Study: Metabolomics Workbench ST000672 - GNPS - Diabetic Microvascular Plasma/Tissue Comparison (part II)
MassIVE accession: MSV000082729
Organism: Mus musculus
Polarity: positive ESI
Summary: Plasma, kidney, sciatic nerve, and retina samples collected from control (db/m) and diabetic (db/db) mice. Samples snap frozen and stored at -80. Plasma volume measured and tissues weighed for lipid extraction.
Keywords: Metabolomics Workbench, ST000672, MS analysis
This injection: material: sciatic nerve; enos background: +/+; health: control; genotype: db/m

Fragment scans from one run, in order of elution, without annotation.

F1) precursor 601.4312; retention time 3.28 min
(59.062,693); (133.082,590); (133.089,703); (413.264,446); (413.322,744); (415.244,795); (415.271,944); (416.267,2636); (433.944,610); (443.247,462); (463.278,944); (481.213,10000); (499.226,817); (541.110,681); (541.158,1362); (541.220,1078); (541.245,3516); (541.350,1418); (541.483,511); (542.319,852); (543.397,3012)

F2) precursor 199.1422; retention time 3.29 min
(55.056,1049); (67.065,772); (74.101,609); (78.993,210); (98.975,3584); (115.034,253); (115.058,506); (116.943,765); (157.095,3672); (157.979,3701); (175.992,625); (180.986,317); (181.162,317); (199.144,10000)

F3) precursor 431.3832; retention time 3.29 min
(81.072,132); (88.110,330); (95.085,114); (111.085,154); (163.149,412); (173.132,347); (175.148,271); (181.148,118); (181.154,118); (185.125,120); (188.106,241); (193.158,326); (198.186,124); (202.127,167); (208.177,169); (209.155,572); (211.167,256); (216.135,129); (217.149,259); (227.163,388); (228.194,1141); (229.227,133); (244.191,1240); (244.251,435); (256.176,281); (312.308,570); (315.147,156); (361.180,251); (372.172,226); (373.190,2568); (388.196,116); (388.212,227); (388.230,260); (401.223,2130); (416.238,1636); (431.383,10000)

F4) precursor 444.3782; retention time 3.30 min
(59.064,3469); (311.296,201); (315.180,158); (324.226,226); (427.290,151); (427.305,217); (427.390,153); (444.379,10000)

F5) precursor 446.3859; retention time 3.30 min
(59.063,2133); (60.064,158); (84.078,249); (88.113,160); (169.083,265); (280.968,456); (309.207,120); (401.339,273); (405.312,411); (411.273,414); (428.239,282); (429.358,564); (446.391,10000)

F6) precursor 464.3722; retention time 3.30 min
(74.098,7419); (88.112,2728); (223.065,4246); (225.041,533); (292.299,2973); (310.307,939); (341.011,1969); (405.204,1073); (423.280,1096); (423.319,10000); (429.094,1656); (446.304,2252); (447.097,1879); (447.344,3383)

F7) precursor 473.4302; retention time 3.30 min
(88.113,9863); (413.263,1825); (473.431,10000)

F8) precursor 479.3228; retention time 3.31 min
(59.064,720); (88.113,10000); (89.116,2053); (479.329,2159)

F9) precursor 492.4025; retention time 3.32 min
(102.129,10000); (363.171,1087); (419.235,898); (433.275,560); (433.306,400); (434.286,3122); (475.296,889); (492.400,6767)

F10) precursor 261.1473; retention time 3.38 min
(98.976,10000); (99.980,3151); (99.992,430); (101.954,434); (140.002,3233); (141.005,2126); (141.038,851); (158.996,1265); (159.033,2981); (160.002,997); (160.036,3599); (200.068,608); (201.008,812); (201.025,812); (201.051,609); (201.073,609); (201.088,1422); (220.097,850); (261.151,1273)

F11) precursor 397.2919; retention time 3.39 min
(88.117,1029); (137.151,205); (155.027,1240); (155.040,218); (173.041,2959); (227.130,132); (285.172,2930); (337.223,1208); (338.959,323); (339.190,323); (397.292,10000)

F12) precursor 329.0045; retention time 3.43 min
(59.062,513); (88.112,873); (98.984,10000); (174.993,5322); (176.989,2206); (251.001,3252); (252.997,3442); (294.184,416); (312.261,751); (329.002,9136)

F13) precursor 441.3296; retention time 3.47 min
(59.061,934); (88.114,855); (172.942,2396); (381.281,3559); (381.328,3559); (383.314,4757); (423.318,10000)

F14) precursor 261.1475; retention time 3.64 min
(98.977,10000); (99.977,2881); (140.003,1628); (140.963,715); (141.007,1669); (141.017,715); (141.040,2264); (158.991,1644); (159.001,759); (159.033,2495); (159.994,761); (160.002,635); (160.036,1977); (168.074,1041); (178.108,536); (200.018,852); (201.022,1992); (201.050,569); (219.051,1188); (226.151,453); (243.140,626)

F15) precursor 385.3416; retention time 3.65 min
(59.065,876); (81.072,199); (88.114,311); (119.083,543); (123.121,582); (143.092,198); (149.132,202); (159.114,418); (161.129,280); (173.131,327); (187.147,302); (199.146,546); (205.195,237); (213.161,726); (255.207,265); (256.125,524); (280.957,278); (298.226,381); (324.332,398); (324.963,199); (326.210,748); (367.336,4539); (368.270,318); (385.347,10000)

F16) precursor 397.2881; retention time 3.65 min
(59.064,114); (88.110,139); (88.116,139); (102.129,374); (155.034,1349); (173.041,1458); (196.108,277); (256.974,158); (285.153,167); (285.168,751); (285.186,250); (298.871,256); (310.177,348); (310.313,174); (323.219,888); (336.947,544); (337.240,1497); (379.308,144); (397.289,10000)

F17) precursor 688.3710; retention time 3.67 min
(105.070,1173); (133.088,2641); (177.107,508); (297.241,987); (413.284,1164); (431.242,1189); (503.309,10000); (551.276,1792); (610.127,471); (671.336,6920); (671.379,989); (671.501,4449); (688.367,9085)

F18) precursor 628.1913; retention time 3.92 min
(207.031,1156); (223.062,2715); (266.997,2075); (281.050,1902); (297.084,614); (341.018,2095); (355.068,8989); (371.100,10000); (429.085,1570); (445.119,2732); (593.153,673); (611.175,422); (628.192,7964)

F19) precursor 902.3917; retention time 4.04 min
(649.210,698); (689.241,793); (767.287,1776); (807.319,1470); (885.365,10000); (886.367,680); (887.085,552); (887.320,874); (887.763,1786); (902.392,1466)

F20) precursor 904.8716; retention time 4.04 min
(769.294,723); (809.323,564); (885.366,3181); (886.371,946); (887.372,10000); (888.374,2725); (904.866,1091)

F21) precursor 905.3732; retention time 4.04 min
(770.296,474); (810.328,407); (885.366,974); (886.369,939); (887.372,710); (888.373,10000)

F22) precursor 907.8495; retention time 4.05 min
(888.377,369); (890.383,1083); (904.426,481); (907.846,10000)

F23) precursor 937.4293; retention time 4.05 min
(689.232,414); (885.362,10000); (886.362,582); (902.389,1948); (937.434,966)

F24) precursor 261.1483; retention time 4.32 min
(71.956,1462); (98.976,10000); (99.977,2480); (140.003,3983); (141.006,2866); (141.038,3003); (158.994,2029); (159.032,3335); (159.995,1599); (160.031,2036); (160.042,582); (178.049,3376); (201.020,1956); (201.034,652); (201.064,1304)

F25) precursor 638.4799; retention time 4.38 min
(184.074,764); (562.423,731); (580.432,10000); (597.402,1359); (638.484,1746)

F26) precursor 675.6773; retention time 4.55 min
(184.074,9371); (185.075,4317); (186.077,2417); (268.254,1029); (303.311,1367); (321.323,1970); (338.345,8272); (487.354,693); (577.508,1132); (577.528,377); (657.540,403); (658.505,1612); (675.669,10000)

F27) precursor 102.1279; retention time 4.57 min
(60.048,5073); (60.084,3350); (102.129,10000)

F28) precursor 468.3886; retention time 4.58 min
(88.114,241); (89.060,444); (102.130,346); (133.085,617); (140.073,279); (177.113,1025); (283.175,3943); (408.334,173); (408.360,346); (427.339,266); (451.368,1729); (468.385,10000)

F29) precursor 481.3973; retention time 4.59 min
(88.113,5850); (89.112,1019); (89.119,863); (90.120,1262); (132.135,1241); (322.308,298); (340.293,1226); (421.365,3069); (423.331,1367); (481.400,10000)

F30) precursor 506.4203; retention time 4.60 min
(88.114,7380); (116.108,363); (116.141,363); (123.117,685); (367.339,591); (433.389,1577); (506.420,10000)

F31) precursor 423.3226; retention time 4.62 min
(59.074,184); (88.115,815); (149.024,234); (300.988,83); (301.023,332); (319.015,257); (324.322,690); (406.310,290); (423.325,10000)

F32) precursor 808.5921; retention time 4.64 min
(184.074,509); (271.204,187); (325.249,462); (335.238,252); (353.246,1197); (371.258,1716); (389.271,1406); (413.264,165); (515.304,257); (533.309,386); (605.546,491); (623.501,1442); (667.524,774); (711.521,173); (726.576,175); (728.495,175); (748.469,222); (755.536,445); (773.518,375); (773.552,3477); (773.592,293); (790.515,319); (790.594,182); (791.547,228); (791.576,258); (808.585,10000)

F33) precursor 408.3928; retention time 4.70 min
(149.023,10000); (167.033,1216); (279.156,865); (391.283,4368); (408.399,745)

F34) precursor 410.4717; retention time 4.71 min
(59.063,105); (88.115,165); (100.112,58); (129.136,59); (149.022,667); (150.027,898); (151.027,531); (151.074,176); (167.039,151); (168.035,168); (186.077,53); (191.101,54); (191.176,72); (205.124,56); (228.269,186); (242.279,79); (242.291,71); (280.153,65); (281.156,196); (322.307,70); (322.320,70); (336.324,657); (349.158,97); (351.142,73); (393.255,52); (393.290,1215); (393.336,175); (393.357,52); (393.384,515); (410.470,10000)

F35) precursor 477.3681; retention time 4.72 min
(59.062,3367); (100.120,175); (255.117,526); (436.377,550); (454.382,280); (477.369,10000)

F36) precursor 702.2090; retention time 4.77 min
(184.075,327); (207.034,258); (223.065,1168); (264.275,364); (267.001,935); (281.052,1676); (297.081,1099); (315.093,245); (341.017,2139); (355.069,5708); (371.097,3379); (419.254,593); (429.089,2976); (445.115,3687); (521.499,393); (617.410,342); (617.424,334); (667.182,819); (684.514,271); (684.557,767); (684.581,343); (702.206,10000)

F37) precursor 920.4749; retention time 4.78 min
(503.174,395); (505.201,6304); (833.438,2321); (920.474,10000)

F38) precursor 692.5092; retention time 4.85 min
(184.072,4720); (185.076,756); (577.513,10000); (657.341,437)

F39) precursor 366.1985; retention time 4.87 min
(88.113,3201); (188.151,406); (201.044,1665); (204.075,423); (223.104,1769); (279.094,10000); (282.182,870); (284.293,749); (314.920,985); (349.280,415); (349.294,415); (366.200,4573)

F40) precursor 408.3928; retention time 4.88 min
(149.022,10000); (167.033,1141); (279.159,944); (391.284,4771); (408.394,1675)
